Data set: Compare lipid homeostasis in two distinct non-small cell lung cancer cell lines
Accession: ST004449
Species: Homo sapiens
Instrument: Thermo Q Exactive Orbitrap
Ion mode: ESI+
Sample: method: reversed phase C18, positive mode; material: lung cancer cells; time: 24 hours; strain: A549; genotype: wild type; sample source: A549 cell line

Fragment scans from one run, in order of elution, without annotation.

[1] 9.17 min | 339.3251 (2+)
# over 70%
57.070
# 30 to 70%
265.252, 247.241, 149.132, 135.117, 121.101, 97.101, 95.085, 85.101, 83.085, 81.070, 71.085, 69.070
# 10 to 30%
177.163, 163.148, 153.127, 125.096, 109.101

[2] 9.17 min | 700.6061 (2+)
# over 70%
105.070
# 30 to 70%
418.349, 385.327, 384.322
# 10 to 30%
682.592, 651.075, 621.705, 417.346, 402.355, 401.321, 400.319, 356.304, 131.086, 122.096, 106.073
# up to 10%
386.231, 190.237, 117.069

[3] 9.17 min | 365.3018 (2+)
# over 70%
203.052
# 30 to 70%
185.042
# up to 10%
365.303, 164.920, 149.022, 57.070

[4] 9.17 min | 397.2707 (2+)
# over 70%
379.310
# 30 to 70%
247.453, 164.921, 145.939, 134.698, 127.434, 124.429, 91.999
# 10 to 30%
116.141, 61.849, 59.475, 56.110, 54.602

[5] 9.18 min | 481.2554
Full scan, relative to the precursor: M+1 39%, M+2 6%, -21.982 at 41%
# over 70%
481.255
# up to 10%
453.859, 214.782, 62.982

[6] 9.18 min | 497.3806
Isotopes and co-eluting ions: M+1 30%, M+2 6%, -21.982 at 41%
# over 70%
497.378
# 30 to 70%
484.794, 199.110, 179.185, 114.092

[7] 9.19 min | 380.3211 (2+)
# over 70%
380.320
# 10 to 30%
271.481, 123.509
# up to 10%
310.910, 148.622, 126.348, 97.643, 88.709, 60.508

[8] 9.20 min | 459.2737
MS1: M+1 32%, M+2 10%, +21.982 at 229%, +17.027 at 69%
# over 70%
171.014
# 30 to 70%
385.979, 299.181, 299.148, 293.136, 215.104, 163.171
# 10 to 30%
403.730, 329.032, 267.297, 138.965

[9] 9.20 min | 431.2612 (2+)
# over 70%
98.984
# 10 to 30%
208.954
# up to 10%
284.547, 272.668, 249.726, 230.953, 187.890, 119.676, 60.593

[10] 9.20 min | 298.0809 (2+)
# over 70%
300.062
# 10 to 30%
284.030
# up to 10%
283.030, 282.051, 267.998, 266.019, 226.044, 91.057, 73.047

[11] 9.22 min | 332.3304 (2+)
# over 70%
332.330
# 30 to 70%
91.054
# 10 to 30%
240.268, 171.014, 58.065
# up to 10%
308.214, 269.795, 246.231, 240.115, 172.013, 161.595, 142.302, 79.399, 72.157, 58.489, 57.982, 55.497, 54.346

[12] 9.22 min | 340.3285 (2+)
# over 70%
97.101, 71.085, 57.070
# 30 to 70%
266.255, 248.245, 164.921, 150.135, 149.133, 136.120, 135.116, 123.117, 95.085, 85.101, 83.085, 81.070, 69.070
# 10 to 30%
154.131, 55.055

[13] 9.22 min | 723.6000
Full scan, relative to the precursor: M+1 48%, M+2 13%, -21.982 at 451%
# over 70%
723.599
# up to 10%
711.669, 374.348, 306.685, 269.022, 112.842, 62.044

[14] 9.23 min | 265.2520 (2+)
# over 70%
149.023
# 10 to 30%
265.252, 247.242, 135.116, 121.101, 111.117, 97.101, 95.085, 83.085, 81.070, 69.070, 57.070
# up to 10%
149.132, 123.117, 109.101, 71.085, 67.054, 55.054

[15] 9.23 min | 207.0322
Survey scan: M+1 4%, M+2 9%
# over 70%
207.032, 60.056
# 30 to 70%
149.096, 109.101, 79.976

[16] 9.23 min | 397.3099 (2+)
# over 70%
379.313
# 30 to 70%
326.341, 153.108, 142.676, 125.044, 118.118, 111.261, 86.203, 71.085, 57.070, 56.089, 54.870, 51.649

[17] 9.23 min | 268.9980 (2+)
# over 70%
104.992
# up to 10%
280.994, 252.912, 186.995, 109.101, 104.256, 95.085, 91.992, 85.513, 83.085, 71.085, 62.982, 57.070

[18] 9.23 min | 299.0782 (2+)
# over 70%
301.059
# 10 to 30%
285.028
# up to 10%
283.050, 279.021, 268.995, 267.021, 227.040, 124.166, 91.057, 73.899, 73.047

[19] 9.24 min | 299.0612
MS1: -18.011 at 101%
# over 70%
285.028
# 30 to 70%
299.060, 283.049
# 10 to 30%
268.996, 227.039
# up to 10%
281.051, 267.017, 125.129, 71.085, 61.033

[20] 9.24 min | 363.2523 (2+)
# over 70%
149.023, 57.070
# up to 10%
167.033, 99.117

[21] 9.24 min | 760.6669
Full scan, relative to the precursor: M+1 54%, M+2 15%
# over 70%
60.056
# up to 10%
611.554, 493.083, 371.319, 370.381, 301.786, 260.920, 104.059, 68.977, 59.060

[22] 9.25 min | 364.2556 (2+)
# over 70%
149.023, 57.070
# 30 to 70%
150.026
# 10 to 30%
58.073
# up to 10%
368.919, 268.277, 233.990, 203.052, 195.935, 185.041, 178.588, 167.999, 164.920, 82.657, 58.076

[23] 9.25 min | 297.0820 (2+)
# over 70%
299.061
# 10 to 30%
283.030
# up to 10%
281.050, 266.998, 265.019, 225.042, 91.057, 73.047

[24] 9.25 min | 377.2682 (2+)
# over 70%
149.023
# 30 to 70%
71.085, 57.070
# up to 10%
360.719, 292.266, 126.490, 99.116, 98.872, 91.998, 89.068, 85.726, 75.688, 71.154, 65.086, 58.621, 58.169, 53.002

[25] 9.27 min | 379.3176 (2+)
# over 70%
379.317
# up to 10%
231.312, 215.229, 214.291, 134.846, 121.364, 115.224, 91.998, 71.085

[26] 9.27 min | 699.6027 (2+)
# over 70%
384.325, 105.070
# 30 to 70%
417.345, 400.320, 122.096
# 10 to 30%
681.590, 401.350, 179.214, 131.085, 117.070
# up to 10%
394.972, 356.048, 328.501, 318.858, 154.737, 103.485, 83.086, 61.717

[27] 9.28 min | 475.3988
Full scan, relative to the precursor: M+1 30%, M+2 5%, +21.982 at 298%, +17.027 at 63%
# over 70%
171.014
# 10 to 30%
237.146, 195.110, 172.993, 135.075, 124.987, 65.948, 55.062, 50.895

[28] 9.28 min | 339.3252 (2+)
# over 70%
247.242, 95.085, 83.086, 71.085, 57.070
# 30 to 70%
265.253, 164.920, 153.127, 149.132, 135.117, 121.101, 109.101, 97.101, 97.065, 85.101, 81.070, 69.070
# 10 to 30%
107.085

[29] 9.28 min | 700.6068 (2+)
# over 70%
384.326, 105.070
# 30 to 70%
682.589, 418.349, 409.945, 385.328, 272.064, 74.781, 72.956
# 10 to 30%
307.739, 142.380, 114.779, 106.073, 102.417, 94.412, 54.104, 52.887, 50.268

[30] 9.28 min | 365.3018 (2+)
# over 70%
203.052
# 30 to 70%
185.042
# up to 10%
365.303, 164.920, 150.026, 57.070

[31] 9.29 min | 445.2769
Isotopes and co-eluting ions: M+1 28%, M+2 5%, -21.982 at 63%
# over 70%
299.380, 288.717, 89.059, 57.347
# 30 to 70%
75.961, 66.207, 53.863, 53.852, 51.627

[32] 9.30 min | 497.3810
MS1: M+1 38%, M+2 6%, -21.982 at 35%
# over 70%
497.378
# 30 to 70%
192.673
# 10 to 30%
237.459, 158.114, 104.154, 96.205, 68.189, 57.604

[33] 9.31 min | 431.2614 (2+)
# over 70%
98.984
# 10 to 30%
208.953
# up to 10%
284.666, 272.834, 98.330, 88.700, 74.999, 59.392, 58.475, 57.591, 54.724, 52.133

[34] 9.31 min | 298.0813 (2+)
# over 70%
300.061
# 10 to 30%
284.030, 282.051
# up to 10%
283.030, 268.000, 266.019, 226.044, 91.057, 73.047

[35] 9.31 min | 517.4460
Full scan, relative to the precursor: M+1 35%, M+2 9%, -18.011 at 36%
# over 70%
184.144, 126.964, 123.041, 119.912, 108.870, 59.056

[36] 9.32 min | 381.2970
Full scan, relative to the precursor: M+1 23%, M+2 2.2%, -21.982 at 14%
# over 70%
381.294
# up to 10%
191.825, 166.180, 130.113, 95.085

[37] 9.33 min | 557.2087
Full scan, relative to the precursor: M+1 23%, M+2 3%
# over 70%
435.273, 236.218, 196.071, 140.118, 114.056, 101.919, 95.086, 92.000, 82.044, 82.020, 81.987

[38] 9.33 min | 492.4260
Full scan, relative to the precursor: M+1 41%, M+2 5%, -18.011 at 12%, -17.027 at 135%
# over 70%
171.014
# 30 to 70%
475.395
# 10 to 30%
391.304, 239.112, 155.019, 153.003
# up to 10%
249.833, 221.235, 75.071, 59.025

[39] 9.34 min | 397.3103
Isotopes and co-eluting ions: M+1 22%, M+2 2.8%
# over 70%
397.312
# 30 to 70%
379.314
# 10 to 30%
355.816, 246.725, 109.065, 95.085, 91.992

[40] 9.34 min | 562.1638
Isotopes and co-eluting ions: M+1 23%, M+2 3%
# over 70%
554.087, 387.697, 284.083, 169.194

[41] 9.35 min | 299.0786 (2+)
# over 70%
301.059
# 10 to 30%
285.027
# up to 10%
283.048, 281.050, 268.995, 267.016, 227.038, 194.613, 189.161, 164.920, 135.269, 97.890, 91.057, 83.085, 81.448, 73.047

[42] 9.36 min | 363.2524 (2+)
# over 70%
149.023, 57.070
# up to 10%
167.033, 99.117

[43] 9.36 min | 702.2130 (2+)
# over 70%
384.325
# 30 to 70%
401.352, 105.070
# 10 to 30%
402.356, 385.328, 359.027, 355.298, 355.069, 299.061, 285.009, 131.085, 117.070, 91.057
# up to 10%
367.299, 225.043, 223.063, 145.101, 73.047

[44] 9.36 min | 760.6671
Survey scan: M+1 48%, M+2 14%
# over 70%
60.056
# up to 10%
392.808, 346.807, 340.997, 297.900, 295.911, 163.027, 120.110, 75.915, 63.988

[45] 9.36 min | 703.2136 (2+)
# over 70%
385.328
# 30 to 70%
402.354, 384.324
# 10 to 30%
401.351, 386.332, 360.028, 359.026, 356.302, 356.069, 355.297, 355.068, 300.061, 285.009, 131.085, 117.069, 105.070, 91.057, 73.047

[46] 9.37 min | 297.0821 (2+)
# over 70%
299.061
# 10 to 30%
283.030
# up to 10%
281.050, 266.998, 265.019, 225.042, 91.057, 73.047

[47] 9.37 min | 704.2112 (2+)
# over 70%
386.331, 385.327, 361.026, 357.067, 285.008, 91.057
# 30 to 70%
667.600, 402.355, 384.326, 360.029, 359.026, 355.070, 301.060, 299.061, 287.006, 225.043, 105.070, 73.047

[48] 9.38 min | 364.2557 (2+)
# over 70%
149.023, 57.070
# 30 to 70%
150.026
# 10 to 30%
58.073
# up to 10%
241.364, 164.054, 134.736, 122.362, 88.304, 82.542

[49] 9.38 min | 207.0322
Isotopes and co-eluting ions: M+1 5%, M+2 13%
# over 70%
207.032
# 30 to 70%
189.164, 60.056
# 10 to 30%
64.912

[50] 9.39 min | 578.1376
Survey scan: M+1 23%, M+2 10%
# over 70%
294.707, 249.838, 196.968, 91.088

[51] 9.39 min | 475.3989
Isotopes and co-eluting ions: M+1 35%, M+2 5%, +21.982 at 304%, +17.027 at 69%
# over 70%
171.014
# 30 to 70%
363.978, 123.041, 77.967
# 10 to 30%
53.896, 52.930

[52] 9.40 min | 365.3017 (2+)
# over 70%
203.052
# 30 to 70%
185.042
# up to 10%
365.304, 57.070

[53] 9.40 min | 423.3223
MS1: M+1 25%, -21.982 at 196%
# over 70%
365.105
# 30 to 70%
423.326, 203.052, 171.014
# 10 to 30%
143.125, 108.009
# up to 10%
66.015, 56.037

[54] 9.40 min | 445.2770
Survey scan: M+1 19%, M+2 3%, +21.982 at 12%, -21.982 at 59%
# over 70%
359.028
# 30 to 70%
384.425, 368.407, 356.245, 308.709, 247.136, 231.092, 225.040, 91.992, 90.102
# 10 to 30%
59.025

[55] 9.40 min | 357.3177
# over 70%
95.016
# 10 to 30%
77.005
# up to 10%
357.321, 265.100, 209.047, 105.036, 101.984, 93.036, 71.085, 61.011

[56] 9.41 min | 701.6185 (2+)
# over 70%
384.325
# 30 to 70%
401.351
# 10 to 30%
355.298, 131.085, 117.070, 105.070
# up to 10%
665.596, 367.298, 286.215, 201.163, 187.148, 173.132, 159.116, 145.101, 143.085, 122.096, 95.085, 81.070

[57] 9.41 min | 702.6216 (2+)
# over 70%
385.328
# 30 to 70%
402.355, 384.325
# 10 to 30%
666.596, 401.351, 359.028, 356.301, 355.298, 355.068, 299.060, 285.009, 131.085, 117.070, 105.070
# up to 10%
145.101, 132.089, 91.057, 73.047

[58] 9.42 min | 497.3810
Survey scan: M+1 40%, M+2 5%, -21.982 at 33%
# over 70%
497.379
# 30 to 70%
262.005, 131.072
# 10 to 30%
148.833, 50.991

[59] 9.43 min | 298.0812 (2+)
# over 70%
300.061
# 10 to 30%
284.030
# up to 10%
283.030, 282.051, 267.998, 266.019, 226.044, 91.057, 73.047

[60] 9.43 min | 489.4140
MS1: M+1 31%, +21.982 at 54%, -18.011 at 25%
# over 70%
415.922, 237.462, 218.625, 153.807, 81.206
# 30 to 70%
56.172, 53.905, 51.309, 50.894

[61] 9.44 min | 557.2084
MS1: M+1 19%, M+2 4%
# over 70%
183.174, 57.070
# 30 to 70%
436.837, 149.952, 112.936, 100.006, 95.086, 88.962, 85.101, 71.085, 64.977

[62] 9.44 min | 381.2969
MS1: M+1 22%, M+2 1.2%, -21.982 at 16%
# over 70%
381.294
# 10 to 30%
91.998
# up to 10%
356.228, 317.084, 272.819, 271.900, 140.056, 119.084, 70.943

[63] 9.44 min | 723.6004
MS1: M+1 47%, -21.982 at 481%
# over 70%
723.600
# up to 10%
661.346, 175.004, 63.959

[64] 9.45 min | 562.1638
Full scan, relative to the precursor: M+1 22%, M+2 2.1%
# over 70%
166.630, 159.523, 120.739, 101.473, 90.994, 84.778, 75.300, 52.802
# 30 to 70%
51.490

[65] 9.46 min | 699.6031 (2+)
# over 70%
384.326, 105.070
# 30 to 70%
417.345, 401.352, 400.319
# 10 to 30%
505.557, 403.635, 365.218, 307.060, 298.807, 279.805, 238.398, 171.014, 122.096, 121.115, 117.070, 85.382, 77.622

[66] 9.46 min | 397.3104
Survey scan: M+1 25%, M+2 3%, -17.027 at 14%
# over 70%
397.312
# 10 to 30%
369.917, 80.948, 71.085, 57.070

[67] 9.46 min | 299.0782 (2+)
# over 70%
301.058
# 10 to 30%
285.027
# up to 10%
283.049, 268.996, 267.016, 227.040, 225.044, 173.467, 135.447, 135.435, 91.057, 76.963, 55.372

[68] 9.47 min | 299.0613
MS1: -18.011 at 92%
# over 70%
285.027
# 30 to 70%
299.061, 283.047
# 10 to 30%
268.996, 227.039
# up to 10%
267.016, 241.751, 225.041, 164.920, 141.100, 128.953, 91.998, 91.057, 73.047, 62.982, 57.070, 50.997

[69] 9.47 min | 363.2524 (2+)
# over 70%
149.023, 57.070
# up to 10%
167.033, 99.117, 97.148

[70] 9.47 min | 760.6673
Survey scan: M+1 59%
# over 70%
60.056
# 10 to 30%
59.060
# up to 10%
695.066, 471.184, 324.706, 308.114, 276.898, 184.075, 119.973, 85.090, 67.984, 53.960

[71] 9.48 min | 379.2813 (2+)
# over 70%
379.277
# 10 to 30%
274.307, 225.467, 215.259, 207.485, 160.322, 112.372, 105.748, 105.111, 104.719, 89.001, 69.004, 64.977, 64.463, 60.136, 58.622, 57.633, 55.133

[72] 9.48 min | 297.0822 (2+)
# over 70%
299.061
# 10 to 30%
283.030
# up to 10%
281.050, 266.998, 265.019, 225.043, 91.057, 73.047

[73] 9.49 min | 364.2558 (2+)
# over 70%
149.023, 57.070
# 30 to 70%
150.026
# 10 to 30%
58.073
# up to 10%
220.955, 201.490, 145.703, 77.516, 76.260, 61.810

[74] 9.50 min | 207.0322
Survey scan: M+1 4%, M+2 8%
# over 70%
207.032, 60.056
# 30 to 70%
195.160, 179.085, 161.132, 137.132, 130.019, 119.086, 95.085, 88.914
